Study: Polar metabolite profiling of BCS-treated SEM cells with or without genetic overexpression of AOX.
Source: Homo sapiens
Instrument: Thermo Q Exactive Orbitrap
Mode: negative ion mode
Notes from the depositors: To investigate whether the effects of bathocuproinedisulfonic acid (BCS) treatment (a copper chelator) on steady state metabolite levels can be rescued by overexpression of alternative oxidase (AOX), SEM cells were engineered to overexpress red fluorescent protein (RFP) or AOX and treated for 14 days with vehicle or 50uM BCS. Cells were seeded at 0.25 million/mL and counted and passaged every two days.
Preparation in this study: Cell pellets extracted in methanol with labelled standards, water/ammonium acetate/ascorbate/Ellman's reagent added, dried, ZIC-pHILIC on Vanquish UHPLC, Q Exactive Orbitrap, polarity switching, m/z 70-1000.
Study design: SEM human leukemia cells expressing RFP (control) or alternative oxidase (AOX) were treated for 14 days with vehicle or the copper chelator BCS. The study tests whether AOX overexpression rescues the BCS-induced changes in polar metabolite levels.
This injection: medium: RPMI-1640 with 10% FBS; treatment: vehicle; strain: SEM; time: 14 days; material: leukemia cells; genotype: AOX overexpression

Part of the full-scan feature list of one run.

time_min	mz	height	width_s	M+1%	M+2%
8.29	72.993	1.9e5	42	-	-
8.29	183.007	1.6e5	12	-	-
8.29	288.041	1.5e5	6	-	-
8.29	294.994	1.5e5	10	-	-
8.29	131.024	1.4e5	6	-	-
8.29	112.012	1.4e5	27	-	-
8.29	219.051	1.1e5	12	-	-
8.29	108.902	1.1e5	9	-	-
8.29	275.041	9.9e4	8	-	-
8.29	402.060	9.6e4	4	-	-
8.29	317.015	8.2e4	27	-	-
8.29	266.002	8.1e4	4	-	-
8.29	110.025	8.0e4	9	-	-
8.29	375.998	7.6e4	9	-	-
8.29	244.985	7.0e4	4	-	-
8.29	262.065	7.0e4	6	-	-
8.29	333.062	6.8e4	9	-	-
8.29	221.030	6.8e4	7	-	-
8.29	310.998	6.3e4	4	-	-
8.29	404.057	5.5e4	6	-	-
8.29	237.929	5.2e4	4	-	-
8.29	403.009	5.1e4	6	-	-
8.32	182.988	1.1e6	9	-	-
8.32	196.986	8.3e5	9	-	-
8.32	228.009	6.6e5	25	-	-
8.32	174.041	6.0e5	15	-	-
8.32	245.007	3.0e5	12	-	-
8.32	198.983	2.9e5	9	-	-
8.32	128.892	2.3e5	9	-	-
8.32	130.889	1.8e5	9	-	-
8.32	162.013	1.8e5	8	-	-
8.32	146.867	1.6e5	10	-	-
8.32	138.015	1.4e5	14	-	-
8.32	88.040	1.4e5	17	-	-
8.32	160.025	1.3e5	11	-	-
8.32	299.022	1.2e5	7	-	-
8.32	132.886	1.1e5	6	-	-
8.32	339.046	1.0e5	3	-	-
8.32	250.144	8.9e4	6	-	-
8.32	356.999	8.9e4	12	-	-
8.32	329.152	7.4e4	4	-	-
8.32	441.015	7.4e4	7	-	-
8.32	316.036	7.1e4	15	-	-
8.32	280.983	6.8e4	12	-	-
8.32	405.006	6.3e4	16	-	-
8.32	382.034	6.3e4	4	-	-
8.32	247.994	5.9e4	9	-	-
8.34	92.928	6.2e5	12	-	-
8.34	94.925	5.0e5	12	-	-
8.34	179.056	3.2e5	10	-	-
8.34	246.057	2.4e5	16	3	43
8.34	178.975	1.8e5	7	-	-
8.34	214.013	1.4e5	8	-	-
8.34	277.056	1.0e5	20	-	-
8.34	318.035	5.8e4	3	-	-
8.36	313.004	5.8e4	11	-	-
8.37	145.061	9.4e5	6	-	-
8.37	112.988	9.3e5	12	-	-
8.37	345.027	8.8e5	6	7	-
8.37	319.031	4.7e5	9	11	-
8.37	390.035	4.7e5	9	-	-
8.37	379.033	4.1e5	6	8	-
8.37	222.991	2.5e5	4	-	-
8.37	371.047	2.5e5	8	6	-
8.37	384.050	2.3e5	7	9	-
8.37	344.031	2.2e5	6	-	-
8.37	390.049	1.6e5	15	-	-
8.37	378.036	1.5e5	6	-	-
8.37	148.022	1.3e5	10	-	-
8.37	361.022	1.2e5	8	-	-
8.37	247.004	9.8e4	3	-	-
8.37	211.986	8.4e4	8	-	-
8.37	333.027	7.9e4	6	-	-
8.37	358.016	6.3e4	8	-	-
8.37	307.031	6.2e4	5	-	-
8.37	399.042	6.1e4	5	-	-
8.37	244.985	6.0e4	16	-	-
8.37	406.008	5.6e4	5	-	-
8.37	239.129	5.3e4	5	-	-
8.37	487.020	5.2e4	5	-	-
8.37	381.085	5.0e4	5	-	-
8.37	326.966	4.9e4	6	-	-
8.39	88.004	5.3e5	53	-	-
8.39	158.993	2.0e5	17	-	-
8.39	408.047	1.6e5	20	-	-
8.39	305.015	1.2e5	11	-	-
8.39	215.033	1.1e5	15	-	-
8.39	405.028	9.8e4	20	-	-
8.39	378.049	7.3e4	8	-	-
8.39	397.043	5.9e4	9	-	-
8.42	197.808	3.2e5	8	-	-
8.42	250.144	9.0e4	30	-	-
8.44	426.937	5.7e5	3	-	-
8.44	409.043	3.9e5	23	-	-
8.44	586.993	3.1e5	5	-	-
8.44	362.993	3.1e5	3	-	-
8.44	138.986	7.9e5	6	-	-
8.44	260.992	3.7e5	3	-	-
8.44	275.013	2.9e5	3	-	-
8.44	350.976	2.9e5	3	-	-
